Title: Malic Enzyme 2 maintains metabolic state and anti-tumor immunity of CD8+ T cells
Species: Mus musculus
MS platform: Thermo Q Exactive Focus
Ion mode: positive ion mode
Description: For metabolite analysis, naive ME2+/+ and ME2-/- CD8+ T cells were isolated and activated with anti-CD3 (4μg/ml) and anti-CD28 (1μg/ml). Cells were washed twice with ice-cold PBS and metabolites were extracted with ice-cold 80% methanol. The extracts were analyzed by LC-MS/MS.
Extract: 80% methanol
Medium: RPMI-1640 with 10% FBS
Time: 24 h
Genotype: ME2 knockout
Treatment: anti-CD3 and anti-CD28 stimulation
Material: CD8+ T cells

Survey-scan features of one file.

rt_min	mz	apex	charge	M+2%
14.89	269.994	2.6e6	-	-
14.89	672.997	2.5e6	-	-
14.91	608.950	9.0e6	-	-
14.91	567.948	8.4e6	-	-
14.91	649.951	8.2e6	-	-
14.91	268.989	6.7e6	-	-
14.91	269.008	5.6e6	-	-
14.91	556.469	4.2e6	-	-
14.91	842.937	4.2e6	-	-
14.91	743.935	3.8e6	-	-
14.91	590.994	3.8e6	-	-
14.91	432.963	3.6e6	-	-
14.91	714.914	2.7e6	-	-
14.91	515.467	2.6e6	-	-
14.93	760.934	7.1e6	-	-
14.93	690.953	6.6e6	-	-
14.93	772.956	4.3e6	-	-
14.93	609.451	3.4e6	-	-
14.93	854.959	3.3e6	-	-
14.93	597.471	2.7e6	-	-
14.95	104.992	4.1e8	-	-
14.95	732.456	3.1e6	-	-
14.95	732.999	2.8e6	-	-
14.95	650.453	2.6e6	-	-
14.97	555.967	1.1e7	-	-
14.97	637.970	7.5e6	2	-
14.97	473.964	7.5e6	-	-
14.97	678.975	6.5e6	-	-
14.97	731.954	6.5e6	-	-
14.97	90.977	4.6e6	-	-
14.97	691.454	2.7e6	-	-
14.97	576.530	2.5e6	-	-
14.99	104.992	4.0e8	-	-
14.99	186.995	3.9e8	-	-
14.99	310.040	1.1e7	-	-
14.99	514.967	1.0e7	-	-
14.99	474.046	7.4e6	-	-
14.99	472.997	6.6e6	-	-
14.99	556.049	6.5e6	-	-
14.99	719.972	5.6e6	-	-
14.99	392.043	5.5e6	-	-
14.99	813.958	4.9e6	-	-
14.99	660.964	3.5e6	-	-
14.99	583.999	3.0e6	-	-
14.99	535.528	2.9e6	-	-
14.99	515.033	2.9e6	-	-
14.99	795.010	2.8e6	-	-
14.99	617.531	2.5e6	-	-
15.00	228.037	7.0e6	-	-
15.00	184.073	6.1e6	-	-
15.00	638.052	3.8e6	-	-
15.00	765.989	3.2e6	-	-
15.00	269.012	2.5e6	-	-
15.02	206.055	7.2e6	-	-
15.06	164.930	2.3e7	-	-
15.06	268.989	6.3e6	-	-
15.06	104.990	2.7e6	-	-
15.06	895.960	2.7e6	-	-
15.08	172.980	7.8e6	-	-
15.08	269.007	7.7e6	-	-
15.08	550.949	7.5e6	-	-
15.08	516.987	5.1e6	-	-
15.08	186.989	3.2e6	-	-
15.08	187.000	3.2e6	-	-
15.08	269.011	2.9e6	-	-
15.10	104.992	4.4e8	-	-
15.10	497.967	1.7e7	-	-
15.10	457.969	7.1e6	-	-
15.10	524.953	5.3e6	-	-
15.10	578.961	4.9e6	-	-
15.12	704.980	3.9e6	-	-
15.12	592.453	2.6e6	-	-
15.12	360.947	2.6e6	-	-
15.12	227.991	2.5e6	-	-
15.14	104.992	4.3e8	-	-
15.14	726.936	9.6e6	-	-
15.14	268.989	7.6e6	-	-
15.14	268.990	7.3e6	-	-
15.14	890.942	4.3e6	-	-
15.14	186.990	3.4e6	-	-
15.16	538.969	9.6e7	-	-
15.16	292.960	9.4e7	-	-
15.16	187.999	1.9e7	-	-
15.16	644.933	1.2e7	-	-
15.16	105.996	1.0e7	-	-
15.16	688.959	5.7e6	-	-
15.16	601.983	5.4e6	-	-
15.16	695.967	3.6e6	-	-
15.16	540.974	3.2e6	-	-
15.16	674.456	2.9e6	-	-
15.16	838.462	2.8e6	-	-
15.18	919.963	3.5e6	-	-
15.18	797.460	2.8e6	-	-
15.20	104.992	3.7e8	-	-
15.20	498.469	4.3e6	-	-
15.20	770.963	3.5e6	-	-
15.22	434.008	5.4e7	-	-
15.22	539.972	1.2e7	-	-
15.22	621.975	1.2e7	-	-
15.22	785.981	1.1e7	-	-
15.22	747.002	1.1e7	-	-
15.22	591.951	7.7e6	-	-
15.22	144.985	7.4e6	-	-
15.22	760.973	5.5e6	-	-
15.22	878.962	5.1e6	-	-
15.22	390.994	4.5e6	-	-
15.22	911.007	4.0e6	-	-
15.22	572.963	3.7e6	-	-
15.22	960.965	3.4e6	-	-
15.22	613.964	3.3e6	-	-
15.22	433.023	3.2e6	-	-
15.22	978.507	3.1e6	-	-
15.22	415.964	2.9e6	-	-
15.22	941.975	2.6e6	-	-
15.23	268.998	1.0e9	-	-
15.23	104.992	4.4e8	-	-
15.23	186.995	4.1e8	-	-
15.23	351.001	2.5e8	1	-
15.23	456.966	6.9e7	-	-
15.23	374.963	5.9e7	1	-
15.23	500.992	2.6e7	-	-
15.23	582.995	1.7e7	-	-
15.23	527.490	1.5e7	-	-
15.23	664.998	1.3e7	-	-
15.23	650.494	1.2e7	-	-
15.23	336.986	1.0e7	-	-
15.23	829.004	8.5e6	-	-
15.23	867.984	6.6e6	-	-
15.23	755.957	6.5e6	-	-
15.23	632.953	6.4e6	-	-
15.23	763.022	6.1e6	-	-
15.23	606.956	5.3e6	-	-
15.23	642.985	5.1e6	-	-
15.23	801.974	4.9e6	-	-
15.23	442.950	4.1e6	-	-
15.23	925.524	4.1e6	-	-
15.23	806.991	3.7e6	-	-
15.23	774.000	3.7e6	-	-
15.23	515.033	3.6e6	-	-
15.23	795.010	3.1e6	-	-
15.23	551.451	2.7e6	-	-
15.23	966.526	2.6e6	-	-
15.23	927.028	2.5e6	-	-
15.25	418.989	2.1e7	-	-
15.25	568.491	1.7e7	-	-
15.25	435.009	1.1e7	-	-
15.25	926.026	9.2e6	-	-
15.25	802.520	7.2e6	-	-
15.25	826.481	6.9e6	-	-
15.25	978.005	6.9e6	-	-
15.25	560.982	6.8e6	-	-
15.25	580.472	6.5e6	2	-
15.25	908.484	4.2e6	-	-
15.25	188.999	3.8e6	-	-
15.25	836.011	3.5e6	-	-
15.25	622.977	3.4e6	-	-
15.25	78.108	3.3e6	-	-
15.25	789.991	3.2e6	-	-
15.25	883.977	3.2e6	-	-
15.25	897.005	3.1e6	-	-
15.25	852.965	2.9e6	-	-
15.25	993.010	2.8e6	-	-
15.25	666.002	2.6e6	-	-
15.25	643.486	2.5e6	-	-
15.27	620.972	8.6e7	-	-
15.27	731.996	2.7e7	-	-
15.27	866.981	2.6e7	-	-
15.27	762.020	2.5e7	-	-
15.27	579.970	2.1e7	-	-
15.27	825.979	1.3e7	-	-
15.27	703.978	1.2e7	-	-
15.27	855.000	1.1e7	-	-
15.27	732.498	9.0e6	-	-
15.27	773.499	8.6e6	-	-
15.27	621.473	7.2e6	-	-
15.27	486.488	7.2e6	2	-
15.27	444.985	6.6e6	-	-
15.27	796.958	5.7e6	-	-
15.27	837.960	5.0e6	-	-
15.27	949.485	4.5e6	-	-
15.27	765.990	4.0e6	-	-
15.27	748.990	3.4e6	-	-
15.27	803.021	2.9e6	-	-
15.29	679.014	1.9e8	-	-
15.29	843.020	8.5e7	-	-
15.29	567.990	6.0e7	-	-
15.29	526.988	5.4e7	-	-
15.29	649.993	3.6e7	-	-
15.29	925.023	3.3e7	-	-
15.29	690.994	2.8e7	-	-
15.29	661.974	1.9e7	-	-
15.29	609.493	1.4e7	-	-
15.29	720.015	1.4e7	2	-
15.29	691.496	1.1e7	-	-
15.29	75.446	9.0e6	-	-
15.29	543.982	8.4e6	-	-
15.29	681.019	8.3e6	-	-
15.29	907.982	7.5e6	-	-
15.29	884.021	7.1e6	-	-
15.29	662.475	7.0e6	-	-
15.29	703.477	6.7e6	-	-
15.29	814.500	6.6e6	-	-
15.29	539.470	5.9e6	-	-
15.29	785.480	5.8e6	-	-
15.29	724.988	5.8e6	-	-
15.29	625.985	5.6e6	-	-
15.29	845.025	5.5e6	-	-
15.29	761.518	5.5e6	-	-
15.29	896.503	5.4e6	-	-
15.29	666.987	4.5e6	-	-
15.29	707.988	3.9e6	-	-
15.29	929.995	3.1e6	-	-
15.31	515.008	4.8e8	1	3
15.31	433.004	4.5e8	-	-
15.31	597.011	2.7e8	1	4
15.31	761.017	1.2e8	-	-
15.31	702.975	7.1e7	-	-
15.31	270.002	6.9e7	1	-
15.31	784.978	4.6e7	-	-
15.31	608.991	4.2e7	1	-
15.31	680.017	3.3e7	-	-
15.31	485.986	2.7e7	-	-
15.31	772.997	2.1e7	-	-
15.31	844.023	2.0e7	-	-
15.31	813.999	1.7e7	-	-
15.31	802.018	1.5e7	-	-
15.31	948.984	1.3e7	1	-
15.31	638.012	1.3e7	2	-
15.31	743.976	1.2e7	2	-
15.31	896.002	1.1e7	-	-
15.31	937.003	9.3e6	2	-
15.31	584.984	8.7e6	-	-
15.31	519.980	6.2e6	-	-
15.31	84.557	5.9e6	-	-
15.31	679.515	5.8e6	-	-
15.31	527.990	5.7e6	-	-
15.31	855.502	5.6e6	-	-
15.31	650.996	5.4e6	-	-
15.31	568.992	5.3e6	-	-
15.31	353.006	5.2e6	-	-
15.31	966.024	5.1e6	1	-
15.31	843.521	5.0e6	-	-
15.31	884.522	4.8e6	-	-
15.31	683.987	4.4e6	-	-
15.31	989.986	4.2e6	-	-
15.31	93.669	3.9e6	-	-
15.31	732.999	3.8e6	-	-
15.31	501.996	3.6e6	-	-
15.31	754.009	3.5e6	-	-
15.31	715.457	3.5e6	-	-
15.31	268.985	3.4e6	-	-
15.31	595.974	3.3e6	1	-
15.31	736.968	3.3e6	-	-
15.31	786.983	3.1e6	-	-
15.31	888.994	3.1e6	-	-
15.31	713.007	3.0e6	-	-
15.31	672.006	2.9e6	-	-
15.31	268.937	2.7e6	-	-
15.31	830.992	2.7e6	-	-
15.31	761.474	2.6e6	-	-
15.31	502.980	2.6e6	-	-
15.31	871.994	2.6e6	-	-
15.31	677.978	2.5e6	-	-
15.33	714.956	6.2e6	-	-
15.33	691.997	5.0e6	-	-
15.33	867.482	4.4e6	-	-
15.33	585.485	4.1e6	-	-
15.33	815.002	3.5e6	-	-
15.33	530.982	3.3e6	-	-
15.33	777.970	3.1e6	-	-
15.33	556.009	3.0e6	-	-
15.35	808.939	7.3e6	-	-
15.35	284.972	7.0e6	-	-
15.35	673.954	6.7e6	-	-
15.35	268.991	6.2e6	-	-
15.35	293.963	5.8e6	-	-
15.35	202.969	3.4e6	-	-
15.35	448.978	3.1e6	-	-
15.35	366.975	2.9e6	-	-
15.35	767.938	2.6e6	-	-
15.35	104.990	2.6e6	-	-
15.37	226.988	5.2e7	-	-
15.37	562.930	1.3e7	-	-
15.37	332.952	1.2e7	-	-
15.37	480.927	1.1e7	-	-
15.37	496.958	9.0e6	-	-
15.37	414.955	6.6e6	-	-
15.37	509.948	6.3e6	-	-
15.37	468.946	4.9e6	-	-
15.37	603.932	3.5e6	-	-
15.37	622.951	3.0e6	-	-
15.39	104.992	2.4e8	-	-
15.39	128.954	8.9e7	-	-
15.39	250.949	1.6e7	-	-
15.39	398.924	1.1e7	-	-
15.39	316.921	9.5e6	-	-
15.39	586.891	3.1e6	-	-
15.39	438.916	2.7e6	-	-
15.39	210.957	2.7e6	-	-
15.41	104.992	1.2e8	-	-
15.41	234.918	5.6e6	-	-
15.41	274.910	4.4e6	-	-
15.43	140.002	8.0e6	-	-
15.43	180.978	2.7e6	-	-
15.43	206.055	2.6e6	-	-
15.48	184.073	5.1e6	1	-
15.50	128.954	1.4e7	-	-
15.53	104.992	1.7e7	-	-
15.55	74.096	3.2e6	1	-
15.61	104.992	1.2e7	-	-
15.62	158.012	3.3e6	-	-
15.65	140.002	8.2e6	-	-
15.67	128.954	5.7e6	-	-
15.88	399.145	3.8e6	1	-
15.96	140.002	1.0e7	-	-
16.07	140.002	1.1e7	-	-
16.16	140.002	1.1e7	-	-
16.22	140.002	1.2e7	-	-
16.33	140.002	1.2e7	-	-
16.42	72.081	2.9e6	1	-
16.44	133.134	2.9e6	1	-
16.48	158.012	5.9e6	-	-
16.48	181.028	5.5e6	1	-
16.60	140.002	1.4e7	1	-
16.60	158.012	6.0e6	1	-
16.62	181.028	5.3e6	-	-
16.62	98.975	2.5e6	-	-
16.80	158.012	5.5e6	-	-
16.94	116.071	3.8e6	-	-
16.97	181.028	4.7e6	-	-
16.98	133.097	5.3e6	1	-
16.98	116.071	5.1e6	1	-
17.33	181.028	4.0e6	-	-
17.48	175.119	1.1e7	-	-
17.61	175.119	8.5e7	1	-
17.70	140.002	1.2e7	-	-
17.71	158.012	5.5e6	-	-
17.88	140.002	1.2e7	-	-
17.97	175.119	2.8e7	-	-
17.99	140.002	1.1e7	-	-
18.28	158.012	5.2e6	-	-
18.32	140.002	1.1e7	-	-
18.43	140.002	1.1e7	-	-
18.44	246.181	3.2e6	1	-
18.61	200.023	2.6e6	-	-
18.72	158.012	5.0e6	-	-
18.72	357.250	2.5e6	1	-
18.73	181.028	3.3e6	-	-
18.85	158.012	5.0e6	-	-
18.90	140.002	1.0e7	-	-
19.02	158.012	4.8e6	-	-
19.22	140.002	1.0e7	-	-
19.31	140.002	1.0e7	-	-
19.43	158.012	4.8e6	-	-
19.43	200.023	2.7e6	-	-
19.51	158.012	4.8e6	-	-
19.57	140.002	9.6e6	-	-
19.57	158.012	4.7e6	-	-
19.68	158.012	4.7e6	-	-
19.69	140.002	9.5e6	-	-
19.80	140.002	8.9e6	-	-
19.83	140.002	9.5e6	-	-
20.31	140.002	8.6e6	-	-
20.31	163.039	2.7e6	-	-
20.36	200.023	2.8e6	-	-
20.51	163.039	2.9e6	-	-
20.59	140.002	7.9e6	-	-
20.59	200.023	2.8e6	-	-
20.76	140.002	7.2e6	-	-
20.88	140.002	6.9e6	-	-
21.17	140.002	6.4e6	-	-
21.44	158.012	2.7e6	-	-
21.84	149.023	2.7e6	-	-
22.31	140.002	3.5e6	-	-
22.57	239.001	5.4e6	-	-
22.93	163.039	4.9e6	-	-
23.72	149.023	2.6e6	-	-
24.24	163.039	4.7e6	-	-
24.24	149.023	2.5e6	-	-
24.99	135.080	2.6e6	1	-
25.00	161.024	8.3e6	1	3
25.00	163.039	5.1e6	-	-
25.02	252.069	4.0e6	1	4
25.19	279.159	2.9e6	-	-
25.28	338.342	1.1e7	1	3
25.28	360.323	3.9e6	1	-
25.31	149.023	3.7e6	-	-
25.81	97.076	3.7e6	-	-
